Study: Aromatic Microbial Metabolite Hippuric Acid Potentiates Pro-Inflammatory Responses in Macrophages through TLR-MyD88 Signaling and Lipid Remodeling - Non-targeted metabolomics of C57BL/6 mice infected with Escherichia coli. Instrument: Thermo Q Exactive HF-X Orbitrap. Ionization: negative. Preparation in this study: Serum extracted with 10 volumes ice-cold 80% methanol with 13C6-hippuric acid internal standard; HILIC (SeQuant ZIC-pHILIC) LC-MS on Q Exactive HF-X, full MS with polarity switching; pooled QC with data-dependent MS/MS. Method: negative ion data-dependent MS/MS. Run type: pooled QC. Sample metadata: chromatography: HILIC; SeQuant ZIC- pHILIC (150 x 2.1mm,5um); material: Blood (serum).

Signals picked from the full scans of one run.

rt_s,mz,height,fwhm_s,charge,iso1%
1384,146.9659,3.0e6,19,-,-
1387,112.9855,3.0e6,17,-,-
1387,166.0542,3.0e6,36,-,-
1388,115.0764,4.4e6,4,-,-
1388,143.1076,4.4e6,6,-,-
1388,157.1233,3.8e6,6,-,-
1388,73.0295,2.4e6,22,-,-
1389,178.9031,9.6e5,6,-,-
1389,85.9996,4.9e5,4,-,-
1390,101.0608,4.1e6,4,-,-
1390,117.9286,7.6e5,10,-,-
1391,143.1077,4.6e6,15,-,-
1391,129.0921,2.1e6,8,-,-
1391,166.9936,6.1e5,35,1,3
1394,91.0221,5.7e6,3,-,-
1394,85.0295,8.3e5,18,-,-
1394,121.0295,3.4e6,6,-,-
1394,178.9032,1.0e6,8,-,-
1395,101.0608,4.3e6,10,-,-
1395,112.9856,2.9e6,10,-,-
1395,146.9659,2.9e6,5,-,-
1395,84.0091,1.6e6,10,-,-
1397,91.0221,5.8e6,4,-,-
1397,73.0295,2.3e6,4,-,-
1397,75.0087,1.9e6,15,-,-
1397,76.9700,4.3e5,22,-,-
1398,171.1391,1.8e6,16,-,-
1398,85.0295,8.0e5,4,1,5
1398,93.0013,7.8e5,23,1,3
1399,157.1233,4.0e6,18,-,-
1399,121.0294,3.4e6,7,-,-
1399,199.1703,8.3e5,117,-,-
1399,152.0352,5.1e5,33,-,-
1400,96.9697,6.1e5,32,-,-
1401,154.0873,4.5e5,183,-,-
1401,100.9856,5.9e5,25,-,-
1402,89.0244,1.2e6,25,-,-
1403,138.0196,4.4e6,37,-,-
1404,91.0221,5.9e6,8,-,-
1404,115.0764,4.5e6,12,-,-
1404,101.0607,4.4e6,10,-,-
1404,87.0451,3.5e6,16,-,-
1404,178.9032,8.8e5,11,-,-
1404,152.0352,5.3e5,59,-,-
1407,73.0295,2.4e6,11,-,-
1407,117.9286,7.7e5,11,-,-
1407,163.1128,7.6e5,9,-,-
1408,112.9856,3.1e6,10,-,-
1408,75.0087,1.9e6,11,-,-
1408,90.0097,6.0e5,25,-,-
1409,91.0221,5.8e6,14,-,-
1409,115.0764,4.4e6,7,-,-
1409,101.0608,4.2e6,5,-,-
1409,171.1390,1.8e6,17,-,-
1409,76.9700,4.4e5,8,-,-
1409,143.1077,4.5e6,9,-,-
1409,157.1233,3.9e6,5,-,-
1410,112.9856,3.0e6,8,-,-
1412,237.1245,1.8e6,43,-,-
1413,73.0295,2.3e6,24,-,-
1414,87.0451,3.2e6,7,-,-
1415,85.0295,7.8e5,18,-,-
1416,143.1076,4.2e6,4,-,-
1416,100.9855,5.6e5,18,-,-
1417,116.9285,6.2e6,4,-,-
1418,143.1076,4.5e6,6,-,-
1418,166.0543,3.5e6,41,-,-
1418,84.0091,1.6e6,34,-,-
1418,161.9135,5.6e5,23,-,-
1418,76.9700,4.5e5,15,-,-
1419,116.9284,6.6e6,7,-,-
1419,157.1233,3.9e6,7,-,-
1419,121.0294,3.3e6,5,-,-
1419,178.9032,9.2e5,16,-,-
1420,91.0220,5.4e6,7,-,-
1420,112.9855,2.9e6,8,-,-
1420,129.0920,2.1e6,12,-,-
1420,75.0087,1.9e6,26,-,-
1420,115.0400,6.5e5,49,-,-
1420,96.9697,6.0e5,7,-,-
1421,90.0097,6.0e5,22,-,-
1423,87.0451,3.3e6,4,-,-
1423,163.1128,7.8e5,18,-,-
1424,101.0606,3.8e6,10,-,-
1427,87.0451,3.5e6,4,-,-
1428,91.0220,5.4e6,7,-,-
1428,157.1233,3.9e6,4,-,-
1428,112.9855,2.9e6,3,-,-
1428,89.0244,1.3e6,9,-,-
1428,85.0295,8.1e5,10,-,-
1429,112.9855,3.1e6,7,-,-
1430,96.9697,6.6e5,10,-,-
1430,166.9936,5.4e5,15,-,-
1431,138.0196,4.3e6,11,-,-
1431,129.0920,2.2e6,18,-,-
1431,171.1390,1.9e6,18,-,-
1432,85.9996,5.3e5,32,-,-
1434,194.9058,1.5e6,11,-,-
1435,116.9285,6.4e6,9,-,-
1435,163.1128,7.6e5,27,-,-
